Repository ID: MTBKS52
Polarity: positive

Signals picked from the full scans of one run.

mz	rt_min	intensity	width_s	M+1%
684.638	15.81	5.6e1	5	-
547.500	15.81	5.0e1	3	-
507.450	15.81	3.0e1	4	-
484.474	15.82	5.8e1	4	-
698.657	15.82	4.8e1	5	-
680.698	15.83	5.1e1	4	-
546.506	15.84	8.8e1	3	-
718.725	15.84	4.0e1	4	-
666.671	15.85	7.7e1	8	-
103.953	15.85	1.6e1	5	-
496.486	15.85	7.7e1	4	-
649.628	15.85	6.4e1	4	-
583.596	15.85	6.1e1	5	-
661.619	15.85	5.5e1	4	-
158.968	15.85	5.2e1	7	-
679.710	15.85	2.6e1	7	-
676.660	15.86	8.3e1	4	-
140.994	15.87	5.5e1	4	-
504.457	15.87	3.9e1	7	-
525.516	15.89	6.4e1	6	-
113.016	15.89	5.9e1	19	-
672.642	15.90	8.3e1	4	-
600.546	15.90	7.8e1	7	-
139.990	15.90	5.9e1	11	-
704.700	15.90	5.1e1	5	-
101.510	15.91	2.5e1	4	-
532.487	15.91	7.4e1	5	-
670.628	15.91	7.4e1	6	-
505.449	15.91	3.2e1	3	-
478.425	15.91	2.5e1	3	-
100.511	15.92	7.2e1	16	-
556.569	15.93	6.1e1	3	-
112.519	15.93	4.9e1	6	-
100.011	15.93	2.8e1	6	-
143.967	15.94	6.7e1	4	-
728.668	15.94	4.1e1	5	-
143.960	15.95	7.1e1	10	-
689.670	15.95	3.7e1	5	-
430.903	15.95	2.8e1	6	-
605.577	15.96	8.4e1	3	-
706.706	15.96	3.7e1	3	-
655.675	15.96	2.3e1	4	-
484.480	15.97	5.1e1	6	-
140.991	15.97	4.5e1	4	-
692.692	15.98	7.5e1	5	-
496.481	15.99	8.6e1	3	-
567.564	15.99	8.2e1	4	-
716.694	15.99	5.1e1	6	-
643.584	15.99	4.3e1	9	-
112.521	16.00	3.9e1	7	-
146.979	16.01	5.3e1	3	-
468.452	16.01	4.1e1	8	-
712.641	16.01	3.8e1	4	-
666.545	16.01	2.7e1	5	-
129.988	16.01	2.4e1	7	-
546.496	16.02	8.6e1	4	-
649.645	16.02	7.8e1	3	-
656.607	16.02	7.2e1	4	-
521.481	16.02	3.8e1	7	-
549.515	16.02	7.1e1	7	-
742.673	16.02	3.6e1	6	-
575.533	16.03	6.6e1	8	-
557.557	16.03	3.1e1	5	-
597.589	16.04	5.6e1	4	-
623.629	16.06	7.0e1	9	-
670.638	16.06	6.3e1	6	-
139.986	16.06	4.9e1	3	-
494.804	16.06	1.8e1	4	-
690.676	16.07	7.1e1	5	-
545.478	16.08	3.7e1	5	-
653.680	16.09	3.4e1	3	-
626.585	16.10	6.7e1	4	-
728.697	16.10	4.9e1	5	-
533.472	16.10	4.2e1	3	-
635.622	16.11	7.4e1	9	-
611.625	16.11	6.3e1	3	-
223.986	16.11	5.0e1	5	-
682.591	16.11	2.4e1	4	-
603.557	16.12	8.5e1	4	-
143.963	16.12	6.3e1	8	-
561.501	16.12	6.1e1	3	-
718.680	16.12	5.5e1	3	-
705.664	16.12	2.6e1	3	-
537.526	16.12	6.4e1	3	-
102.079	16.12	2.3e1	5	-
468.500	16.12	1.8e1	4	-
494.461	16.14	5.4e1	5	-
679.674	16.14	5.0e1	7	-
701.670	16.14	4.3e1	7	-
656.604	16.15	7.2e1	2	-
726.659	16.15	3.0e1	4	-
605.588	16.16	7.9e1	5	-
687.613	16.16	3.2e1	4	-
579.545	16.17	8.6e1	3	-
688.658	16.17	8.3e1	5	-
542.549	16.17	7.3e1	4	-
706.697	16.17	5.9e1	4	-
531.429	16.17	3.2e1	4	-
559.498	16.17	2.9e1	4	-
497.482	16.18	4.1e1	6	-
